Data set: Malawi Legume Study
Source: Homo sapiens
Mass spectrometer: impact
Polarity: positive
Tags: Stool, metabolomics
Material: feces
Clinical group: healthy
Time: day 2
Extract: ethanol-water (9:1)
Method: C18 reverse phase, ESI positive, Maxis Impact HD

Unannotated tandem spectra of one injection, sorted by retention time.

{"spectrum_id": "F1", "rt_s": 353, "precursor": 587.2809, "mzs": [465.2148, 464.2314, 451.2590, 343.1636, 343.1293, 303.1701, 301.1541, 299.1415, 271.1433, 269.1296, 242.2930, 242.1561, 225.1060, 211.1214, 180.1006, 155.0144, 138.1007, 120.0843], "intensities": [13, 18, 9, 30, 12, 14, 52, 100, 12, 16, 10, 14, 10, 9, 26, 14, 11, 10]}

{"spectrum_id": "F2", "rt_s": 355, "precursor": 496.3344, "mzs": [494.3581, 494.2174, 478.3265, 473.1163, 411.0529, 377.0320, 313.2582, 311.2670, 295.1355, 258.1008, 240.0976, 233.0811, 185.0789, 184.0730, 155.0105, 138.0521, 124.9992, 86.0974], "intensities": [3, 4, 5, 4, 4, 4, 5, 5, 4, 4, 3, 5, 4, 100, 5, 4, 6, 4]}

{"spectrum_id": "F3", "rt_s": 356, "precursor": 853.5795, "mzs": [853.5864, 849.6318, 822.7385, 666.2634, 628.0627, 616.7474, 586.9855, 538.2299, 480.2442, 447.1218, 399.1379, 352.3555, 327.1387, 326.9454, 325.1344, 228.1227, 195.1376, 187.1126], "intensities": [100, 4, 4, 4, 5, 4, 4, 4, 4, 4, 4, 4, 5, 4, 4, 4, 3, 5]}

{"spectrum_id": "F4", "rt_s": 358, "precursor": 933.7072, "mzs": [637.4592, 636.4595, 635.4565, 374.2305, 373.2268, 359.2084, 357.2227, 356.2215, 355.2166, 343.2223, 339.2052, 338.2099, 337.2060, 320.2024, 319.1956, 261.1018, 243.0907, 225.0778], "intensities": [7, 41, 100, 2, 10, 1, 4, 20, 96, 11, 2, 12, 49, 1, 7, 9, 6, 2]}

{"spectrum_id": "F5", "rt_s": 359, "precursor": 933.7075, "mzs": [639.4522, 638.4741, 637.4610, 636.4616, 636.3754, 635.4566, 378.2342, 373.2274, 359.2053, 356.2206, 355.2164, 343.2208, 339.2126, 338.2102, 337.2064, 319.1964, 261.0995, 243.0928], "intensities": [2, 1, 8, 40, 3, 95, 2, 9, 1, 16, 100, 5, 2, 7, 49, 8, 7, 2]}

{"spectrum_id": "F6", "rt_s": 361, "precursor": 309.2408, "mzs": [309.2396, 269.2497, 263.1998, 252.2428, 251.2423, 233.2327, 207.1143, 203.0612, 177.1669, 157.0773, 153.1339, 142.0792, 142.0197, 133.0648, 133.0518, 109.1016, 83.0855, 81.0717], "intensities": [100, 13, 8, 6, 19, 7, 6, 9, 9, 7, 6, 6, 8, 8, 8, 7, 16, 7]}

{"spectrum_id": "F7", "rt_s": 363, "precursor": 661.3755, "mzs": [661.3785, 632.3673, 590.0004, 545.1420, 533.7387, 501.3339, 450.3086, 410.1228, 382.1121, 367.2118, 355.2159, 319.2349, 301.1529, 285.9531, 275.1201, 255.9359, 251.9105, 89.0641], "intensities": [100, 8, 8, 8, 6, 6, 7, 6, 7, 9, 6, 7, 10, 7, 7, 7, 8, 7]}

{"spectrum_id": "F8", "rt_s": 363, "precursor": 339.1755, "mzs": [339.1770, 337.2321, 337.2029, 337.1651, 337.1036, 320.1374, 315.2242, 299.0620, 290.9274, 283.0106, 271.1692, 268.7893, 228.0521, 225.0678, 197.0861, 192.9620, 189.0441, 149.0136], "intensities": [20, 7, 11, 4, 100, 4, 5, 5, 4, 5, 4, 5, 6, 5, 10, 6, 5, 4]}

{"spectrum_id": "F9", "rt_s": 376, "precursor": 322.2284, "mzs": [322.2273, 304.1919, 303.1842, 285.2403, 285.1789, 267.1656, 229.0916, 226.1432, 223.0512, 217.1278, 211.2110, 167.0228, 149.0139, 130.0514, 121.0341, 118.9993, 112.0299, 85.1025], "intensities": [80, 11, 34, 6, 6, 5, 4, 4, 24, 100, 4, 6, 18, 4, 14, 5, 57, 7]}

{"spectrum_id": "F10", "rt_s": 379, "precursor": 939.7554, "mzs": [645.5056, 643.4818, 642.4974, 641.4935, 640.4924, 639.4891, 376.2460, 375.2433, 359.2361, 358.2365, 357.2329, 346.2417, 345.2390, 341.2295, 340.2259, 339.2223, 322.2138, 321.2122], "intensities": [2, 2, 2, 8, 41, 100, 5, 23, 2, 11, 51, 2, 20, 1, 9, 47, 3, 11]}

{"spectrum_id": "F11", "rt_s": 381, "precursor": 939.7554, "mzs": [645.5098, 643.4924, 642.4930, 641.4923, 640.4918, 639.4884, 376.2475, 375.2432, 359.2378, 358.2351, 357.2326, 346.2411, 345.2389, 341.2266, 340.2261, 339.2217, 322.2121, 321.2111], "intensities": [2, 1, 1, 9, 39, 100, 3, 19, 2, 7, 44, 1, 21, 2, 8, 39, 2, 8]}

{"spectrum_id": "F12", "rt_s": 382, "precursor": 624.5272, "mzs": [622.0298, 558.0137, 540.0091, 477.9926, 475.9954, 455.9859, 393.9722, 331.9536, 326.2388, 325.2368, 324.2603, 323.2572, 289.9445, 274.9311, 269.9387, 247.9346, 246.9234, 245.9384], "intensities": [47, 1, 3, 1, 1, 1, 2, 1, 3, 12, 19, 100, 1, 1, 1, 1, 1, 1]}

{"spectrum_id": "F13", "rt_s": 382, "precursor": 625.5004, "mzs": [623.0347, 622.0300, 558.0162, 540.0084, 475.9970, 473.3509, 413.9742, 393.9724, 351.9634, 326.2401, 325.2364, 324.2606, 323.2573, 322.2298, 289.9451, 247.9331, 246.9203, 245.9364], "intensities": [17, 61, 3, 5, 1, 2, 1, 2, 1, 8, 36, 19, 100, 4, 2, 1, 2, 2]}

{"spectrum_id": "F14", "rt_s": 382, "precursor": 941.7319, "mzs": [646.5130, 645.5018, 643.5212, 643.4755, 642.4730, 641.4757, 640.4926, 640.4144, 639.4880, 376.2460, 375.2431, 358.2350, 357.2323, 346.2383, 345.2398, 340.2260, 339.2216, 321.2120], "intensities": [1, 3, 2, 3, 4, 14, 40, 2, 100, 5, 24, 10, 46, 2, 25, 8, 36, 7]}

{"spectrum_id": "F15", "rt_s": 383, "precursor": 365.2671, "mzs": [365.2677, 363.3346, 363.1714, 342.2731, 342.2036, 332.1184, 331.2575, 324.2634, 323.2617, 314.3006, 307.2633, 271.2359, 221.1094, 217.1221, 207.1904, 174.1169, 115.0278, 103.9148], "intensities": [100, 3, 4, 5, 5, 4, 4, 4, 5, 6, 4, 3, 4, 5, 4, 3, 3, 5]}

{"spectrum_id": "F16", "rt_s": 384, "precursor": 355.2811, "mzs": [355.2828, 353.2371, 353.1959, 339.3509, 339.2195, 332.1894, 313.2905, 289.1170, 243.2215, 230.1381, 225.1062, 221.9165, 183.0335, 175.0383, 149.1340, 149.1020, 132.0893, 131.0921], "intensities": [100, 8, 7, 6, 23, 9, 9, 7, 10, 18, 7, 12, 6, 9, 11, 9, 7, 8]}

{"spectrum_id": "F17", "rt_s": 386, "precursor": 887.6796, "mzs": [883.4427, 768.2959, 762.4227, 680.0480, 645.8182, 627.5480, 620.5399, 578.3275, 573.1971, 560.3327, 458.3286, 456.3375, 455.3391, 453.7755, 327.1411, 321.2051, 263.1875, 189.0051], "intensities": [8, 8, 8, 10, 7, 10, 8, 7, 7, 7, 14, 27, 100, 8, 9, 9, 8, 8]}

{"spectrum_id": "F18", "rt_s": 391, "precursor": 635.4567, "mzs": [635.4589, 518.9791, 397.2496, 394.3575, 374.2285, 373.2275, 356.2249, 355.2198, 338.2075, 338.1051, 337.2420, 337.2051, 337.1053, 322.2487, 321.2481, 299.1414, 262.1477, 217.1167], "intensities": [62, 7, 8, 6, 28, 100, 33, 100, 8, 20, 7, 27, 95, 10, 25, 8, 7, 7]}

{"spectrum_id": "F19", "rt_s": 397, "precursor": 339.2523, "mzs": [339.2509, 337.1050, 323.1646, 319.1626, 317.1864, 303.9595, 297.9622, 294.0208, 293.2042, 261.0538, 235.9969, 217.1081, 184.0460, 152.0372, 135.0114, 123.0954, 121.0627, 107.0843], "intensities": [59, 100, 5, 5, 5, 5, 7, 7, 5, 5, 6, 6, 6, 8, 6, 5, 8, 6]}

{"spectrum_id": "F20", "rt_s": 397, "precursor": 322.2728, "mzs": [322.2722, 317.1978, 300.1581, 295.1288, 283.2630, 265.1120, 263.1664, 263.0860, 262.1281, 235.1623, 202.0100, 153.1269, 125.1335], "intensities": [100, 4, 4, 4, 4, 5, 5, 3, 4, 3, 3, 3, 3]}

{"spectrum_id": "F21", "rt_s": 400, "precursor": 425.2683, "mzs": [425.2646, 374.7635, 374.2543, 374.1156, 367.2834, 365.2468, 347.2165, 337.1981, 303.1712, 248.1426, 226.1116, 197.1030, 153.0018, 147.9882, 144.1042, 124.1190, 117.0934, 85.0279], "intensities": [100, 10, 23, 7, 11, 7, 7, 12, 12, 21, 6, 7, 8, 9, 9, 7, 6, 28]}

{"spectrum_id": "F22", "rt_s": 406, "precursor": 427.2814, "mzs": [427.2794, 425.3599, 405.2910, 381.7903, 358.3509, 337.2065, 336.2899, 326.1450, 325.2016, 323.0382, 319.2882, 317.1575, 283.1302, 163.1121, 126.0351, 123.1165, 119.0860, 107.0842], "intensities": [100, 11, 14, 9, 10, 14, 16, 11, 14, 10, 9, 11, 10, 10, 10, 12, 10, 8]}

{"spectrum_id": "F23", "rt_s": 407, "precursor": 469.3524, "mzs": [469.3522, 467.4097, 467.3800, 467.1780, 454.3738, 452.1556, 444.0222, 425.7558, 415.2501, 358.2360, 337.1859, 254.8903, 239.1188, 194.9383, 155.0101, 115.0396, 98.1038, 97.0654], "intensities": [100, 6, 4, 5, 4, 4, 4, 3, 3, 3, 4, 4, 4, 3, 7, 10, 3, 4]}

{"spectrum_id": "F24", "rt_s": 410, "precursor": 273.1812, "mzs": [273.1814, 271.3145, 251.0435, 249.2311, 249.1647, 248.2167, 231.2256, 230.2223, 221.0844, 215.0570, 212.1993, 155.1390, 153.0893, 148.0356, 112.1186, 109.1022, 97.1032, 86.1058], "intensities": [100, 6, 4, 7, 4, 8, 5, 8, 4, 8, 4, 4, 4, 4, 4, 4, 5, 7]}

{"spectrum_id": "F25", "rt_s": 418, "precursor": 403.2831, "mzs": [403.2845, 401.3531, 401.2086, 401.1729, 368.2781, 364.2703, 350.2657, 336.2797, 237.1483, 236.1440, 236.1192, 214.1536, 181.0190, 166.0989, 123.1149, 118.0888, 112.0195, 80.0554], "intensities": [100, 11, 4, 5, 7, 4, 7, 5, 5, 5, 10, 5, 6, 4, 5, 5, 5, 5]}

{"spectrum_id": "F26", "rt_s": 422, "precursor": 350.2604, "mzs": [350.2631, 331.2874, 331.2212, 313.2748, 313.2102, 240.2398, 239.2381, 231.1421, 223.0475, 167.0240, 149.0120, 131.0002, 123.1158, 112.0281, 97.1035, 85.1031, 83.0885, 81.0691], "intensities": [100, 11, 15, 24, 7, 4, 9, 8, 7, 7, 7, 5, 5, 8, 4, 6, 6, 5]}

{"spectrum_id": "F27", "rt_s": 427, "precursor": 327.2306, "mzs": [327.2307, 325.2723, 325.2017, 325.1505, 287.1974, 263.2414, 242.1394, 242.0301, 239.0867, 227.1379, 179.1842, 179.0659, 173.0958, 172.1324, 163.0202, 155.1443, 120.0804, 94.0386], "intensities": [100, 18, 8, 13, 10, 7, 8, 6, 6, 7, 14, 9, 7, 8, 6, 6, 7, 7]}

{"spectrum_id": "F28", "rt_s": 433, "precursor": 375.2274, "mzs": [375.2300, 353.0875, 336.1646, 331.7086, 314.2610, 266.2368, 265.2565, 259.0957, 244.1469, 235.0037, 200.1464, 165.1618, 139.0666, 125.1403, 123.1169, 121.0826, 121.0670, 119.0875], "intensities": [100, 6, 6, 10, 8, 6, 11, 7, 9, 6, 7, 7, 6, 9, 6, 7, 11, 6]}

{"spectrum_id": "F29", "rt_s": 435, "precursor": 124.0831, "mzs": [107.0608, 84.0462, 83.0597], "intensities": [30, 35, 100]}

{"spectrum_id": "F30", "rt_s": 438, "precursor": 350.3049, "mzs": [350.3022, 295.1913, 288.9768, 285.1745, 248.2204, 191.1406, 155.0869, 151.0953, 149.1341, 149.0154, 135.1200], "intensities": [100, 3, 5, 4, 6, 4, 4, 3, 4, 3, 7]}

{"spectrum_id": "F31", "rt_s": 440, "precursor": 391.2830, "mzs": [391.2844, 389.2323, 363.2689, 363.2148, 350.0544, 333.1664, 333.1401, 332.3381, 329.2230, 321.2853, 305.2037, 214.0127, 211.0677, 205.0554, 201.0092, 191.0005], "intensities": [100, 10, 4, 6, 7, 7, 5, 5, 6, 6, 6, 8, 6, 4, 9, 5]}

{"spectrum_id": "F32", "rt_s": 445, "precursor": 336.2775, "mzs": [334.2633, 334.1793, 333.8927, 317.2907, 317.2432, 308.1015, 304.2386, 297.2152, 296.7445, 293.2141, 293.1102, 235.1391, 149.0116, 125.0603, 115.0766, 93.0561], "intensities": [53, 94, 53, 65, 100, 65, 76, 47, 68, 79, 56, 65, 91, 62, 47, 68]}

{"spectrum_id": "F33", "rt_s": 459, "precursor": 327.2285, "mzs": [327.2311, 310.9020, 284.2685, 266.2538, 265.2503, 251.2401, 247.2418, 239.1483, 152.1509, 144.1093, 136.1166, 136.0831, 135.1188, 126.1003, 123.1124, 121.0999, 114.1415, 96.1230], "intensities": [100, 7, 14, 13, 10, 7, 15, 8, 8, 11, 9, 8, 8, 8, 7, 8, 8, 7]}

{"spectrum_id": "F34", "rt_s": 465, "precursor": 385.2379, "mzs": [385.2347, 383.2792, 383.2031, 368.3249, 367.3186, 338.3483, 327.1740, 319.3337, 275.2772, 257.0002, 237.1067, 202.0518, 168.0297, 161.1313, 149.1328, 117.0725, 95.0866, 85.1015], "intensities": [100, 8, 14, 6, 10, 9, 9, 9, 6, 11, 6, 6, 7, 10, 12, 6, 7, 7]}

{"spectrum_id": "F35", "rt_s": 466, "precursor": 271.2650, "mzs": [271.2668, 230.1420, 230.0500, 159.1351, 153.1284, 138.0294, 135.1112, 123.1165, 121.1033, 119.0984, 117.0899, 111.1193, 97.1007, 97.0656, 95.0869, 85.1028, 83.0885, 83.0487], "intensities": [100, 11, 9, 13, 23, 8, 10, 10, 8, 11, 10, 10, 15, 12, 10, 11, 11, 9]}

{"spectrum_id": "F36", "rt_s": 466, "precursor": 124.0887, "mzs": [124.0874, 115.9685, 108.0625, 107.0633, 97.0260, 84.0576, 84.0461], "intensities": [100, 3, 2, 3, 4, 3, 2]}

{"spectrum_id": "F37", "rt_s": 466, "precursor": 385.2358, "mzs": [385.2339, 383.2941, 383.1550, 375.2583, 369.3635, 366.3432, 347.0906, 338.3373, 325.0609, 324.8087, 312.2680, 264.2606, 184.1762, 161.1334, 140.9911, 121.1005, 119.0936, 86.0984], "intensities": [100, 8, 7, 14, 7, 9, 9, 9, 7, 7, 8, 9, 8, 9, 8, 8, 7, 9]}

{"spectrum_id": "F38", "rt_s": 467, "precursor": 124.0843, "mzs": [124.0873, 119.9503, 115.9705, 83.0592], "intensities": [100, 2, 3, 6]}

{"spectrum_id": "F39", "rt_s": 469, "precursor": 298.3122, "mzs": [282.2735, 263.1997, 257.2484, 256.2634, 256.2180, 255.9063, 239.1149, 162.1200, 155.0678, 148.1257, 132.0094, 116.8852, 85.0949, 85.0310], "intensities": [78, 35, 78, 83, 43, 43, 83, 50, 48, 52, 100, 39, 50, 65]}

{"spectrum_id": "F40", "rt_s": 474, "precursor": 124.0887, "mzs": [124.0869, 102.9516, 83.0628, 74.9363], "intensities": [100, 2, 4, 2]}

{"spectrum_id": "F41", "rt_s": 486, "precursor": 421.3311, "mzs": [421.3278, 419.2057, 382.2303, 348.1570, 317.1828, 299.1097, 284.8066, 264.2752, 260.8683, 244.8442, 231.1037, 226.9578, 223.0847, 221.0569, 216.9237, 199.0279, 160.9829, 146.9858], "intensities": [100, 7, 6, 10, 7, 6, 6, 8, 7, 5, 10, 11, 5, 12, 9, 6, 12, 7]}

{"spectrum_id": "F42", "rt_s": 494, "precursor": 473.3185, "mzs": [473.3145, 471.3212, 470.3110, 418.2558, 417.2600, 417.1851, 413.2435, 362.1968, 361.1909, 306.1362, 305.1305, 285.8051, 250.0702, 249.0631, 240.2652, 193.8273, 173.0437, 117.0909], "intensities": [90, 14, 9, 13, 76, 8, 8, 38, 96, 22, 100, 8, 28, 37, 9, 7, 8, 8]}

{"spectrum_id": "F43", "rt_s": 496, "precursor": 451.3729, "mzs": [451.3788, 449.4114, 449.1674, 445.7881, 439.2865, 436.4172, 412.2953, 408.4248, 405.1873, 386.1150, 352.3444, 338.3441, 270.3158, 219.2183, 184.1310, 166.1309, 163.0740, 121.1001], "intensities": [9, 8, 10, 6, 6, 100, 6, 30, 6, 7, 6, 10, 42, 8, 40, 12, 7, 12]}

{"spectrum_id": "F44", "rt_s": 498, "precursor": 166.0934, "mzs": [166.0974, 149.0682, 148.0944, 148.0819, 142.9789, 125.0705, 124.0872, 107.0484, 84.0450, 83.0595], "intensities": [100, 4, 6, 6, 4, 11, 68, 3, 6, 4]}

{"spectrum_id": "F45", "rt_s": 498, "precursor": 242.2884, "mzs": [184.8940, 179.1810, 162.9030, 136.0586, 113.0583, 85.1004, 82.9463], "intensities": [91, 74, 60, 56, 65, 100, 70]}

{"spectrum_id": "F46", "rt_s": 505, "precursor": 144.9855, "mzs": [144.9828, 131.9627, 123.9670, 122.9679, 121.9672, 121.9457, 104.0476, 102.0666, 83.0575, 80.9409], "intensities": [27, 14, 7, 3, 100, 7, 8, 3, 3, 2]}

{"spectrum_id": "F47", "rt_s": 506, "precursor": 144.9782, "mzs": [131.9640, 127.0407, 123.9643, 121.9665, 117.9594, 116.0709, 104.0454], "intensities": [17, 5, 3, 100, 3, 4, 15]}

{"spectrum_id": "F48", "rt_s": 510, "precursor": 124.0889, "mzs": [124.0872, 89.0692, 83.0610, 79.0446], "intensities": [100, 1, 2, 1]}

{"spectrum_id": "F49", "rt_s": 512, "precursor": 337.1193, "mzs": [335.1906, 335.1369, 321.3049, 317.3000, 314.0523, 277.0010, 266.9127, 254.2490, 226.2092, 213.1092, 191.1805, 190.9002, 183.1230, 169.0350, 113.1379, 95.0872, 81.0734, 80.9451], "intensities": [53, 100, 66, 84, 75, 63, 66, 56, 94, 78, 84, 84, 81, 59, 88, 84, 81, 63]}

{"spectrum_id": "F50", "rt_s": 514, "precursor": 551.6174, "mzs": [549.6050, 549.4467, 515.5018, 493.9792, 460.4222, 322.2050, 298.3460, 284.8172, 282.2849, 269.8766, 269.1389, 267.8501, 238.1125, 206.1434, 197.2270, 190.8996, 153.0494, 87.0450], "intensities": [33, 20, 16, 18, 20, 21, 100, 31, 18, 18, 18, 21, 20, 16, 16, 23, 15, 30]}

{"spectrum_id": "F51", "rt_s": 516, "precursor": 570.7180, "mzs": [570.7224, 568.8007, 568.5637, 524.2855, 509.3003, 444.3863, 418.0534, 390.2493, 319.1796, 311.2898, 294.9017, 286.8557, 285.2555, 285.2347, 184.8813, 168.0430, 160.9874, 153.9826], "intensities": [100, 11, 14, 16, 10, 17, 11, 10, 13, 10, 10, 10, 13, 11, 16, 11, 10, 11]}

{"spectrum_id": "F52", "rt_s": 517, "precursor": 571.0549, "mzs": [571.0560, 569.4384, 569.1450, 568.5576, 469.2942, 392.2641, 365.1881, 323.1436, 312.3282, 303.2803, 295.1595, 286.2194, 271.1722, 264.2567, 255.1509, 184.8743, 133.0893, 117.0868], "intensities": [100, 8, 5, 5, 5, 4, 5, 4, 4, 5, 5, 4, 7, 4, 5, 5, 4, 4]}

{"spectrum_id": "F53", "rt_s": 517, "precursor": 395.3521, "mzs": [395.3476, 393.2225, 352.1140, 348.7715, 312.2436, 298.2421, 254.0551, 226.9231, 210.0813, 202.9043, 184.8874, 184.0717, 169.0405, 158.9706, 141.1675, 117.0712, 90.9758, 81.0319], "intensities": [100, 11, 7, 8, 7, 9, 7, 8, 8, 8, 12, 11, 11, 7, 7, 7, 7, 7]}

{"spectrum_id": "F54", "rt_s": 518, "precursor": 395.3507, "mzs": [395.3495, 393.2706, 377.3450, 350.8112, 338.0198, 276.1067, 238.0232, 230.0423, 227.9583, 226.9518, 218.1921, 199.9889, 184.8932, 181.0520, 170.0392, 157.1051, 151.0898, 97.1012], "intensities": [100, 4, 6, 4, 5, 4, 6, 3, 5, 4, 4, 5, 5, 4, 5, 5, 4, 4]}

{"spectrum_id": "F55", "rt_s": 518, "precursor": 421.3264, "mzs": [421.3298, 419.2646, 343.1238, 337.1644, 321.1474, 305.7892, 302.8267, 226.9480, 221.0501, 203.1782, 182.1288, 155.0065, 150.0239, 149.0215, 146.9817, 140.0716, 127.1117, 90.9755], "intensities": [100, 9, 7, 6, 10, 7, 6, 14, 5, 5, 6, 5, 5, 15, 9, 5, 7, 11]}

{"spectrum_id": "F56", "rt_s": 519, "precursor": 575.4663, "mzs": [575.4659, 573.5714, 573.4927, 573.4285, 571.7229, 531.5145, 440.2421, 370.9489, 355.2795, 349.6790, 321.2377, 319.6804, 296.2213, 295.2259, 243.9439, 194.1115, 169.0350, 145.0721], "intensities": [100, 5, 9, 5, 5, 5, 5, 5, 5, 5, 9, 5, 5, 9, 6, 6, 5, 5]}

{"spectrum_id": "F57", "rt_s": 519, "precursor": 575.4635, "mzs": [575.4627, 573.5020, 573.4384, 573.2504, 572.0665, 532.7061, 510.2116, 482.7794, 480.8258, 408.2522, 347.7997, 346.7864, 322.2461, 321.2430, 296.2291, 295.2271, 133.0618, 80.9477], "intensities": [100, 5, 5, 4, 13, 4, 4, 4, 4, 3, 3, 4, 6, 6, 4, 10, 5, 4]}

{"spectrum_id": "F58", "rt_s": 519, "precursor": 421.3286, "mzs": [421.3259, 419.2430, 401.2280, 393.2279, 321.1589, 284.8071, 277.1459, 276.1289, 222.0307, 214.1024, 195.1097, 180.9883, 179.0467, 161.1286, 149.0216, 149.0033, 127.1494, 85.1022], "intensities": [100, 8, 6, 7, 7, 10, 6, 9, 8, 7, 5, 15, 6, 6, 13, 14, 11, 10]}

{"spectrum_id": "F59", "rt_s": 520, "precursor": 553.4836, "mzs": [551.6332, 551.4893, 550.6282, 534.4938, 313.2833, 299.3541, 298.3468, 281.2494, 264.2687, 263.2366, 255.2289, 215.1433, 193.1628, 163.1467, 142.9336, 125.1313, 117.0892, 111.1181], "intensities": [44, 4, 100, 3, 4, 3, 16, 7, 3, 13, 3, 3, 4, 3, 4, 3, 3, 3]}

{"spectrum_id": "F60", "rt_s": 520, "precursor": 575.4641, "mzs": [575.4659, 573.4944, 573.4440, 573.3748, 572.2708, 572.0600, 505.4482, 504.4395, 469.3182, 464.3492, 386.1954, 359.1371, 322.2390, 321.2412, 295.2283, 293.2162, 264.2675, 184.8857], "intensities": [100, 4, 6, 7, 3, 4, 5, 9, 4, 3, 3, 3, 6, 18, 4, 5, 5, 4]}
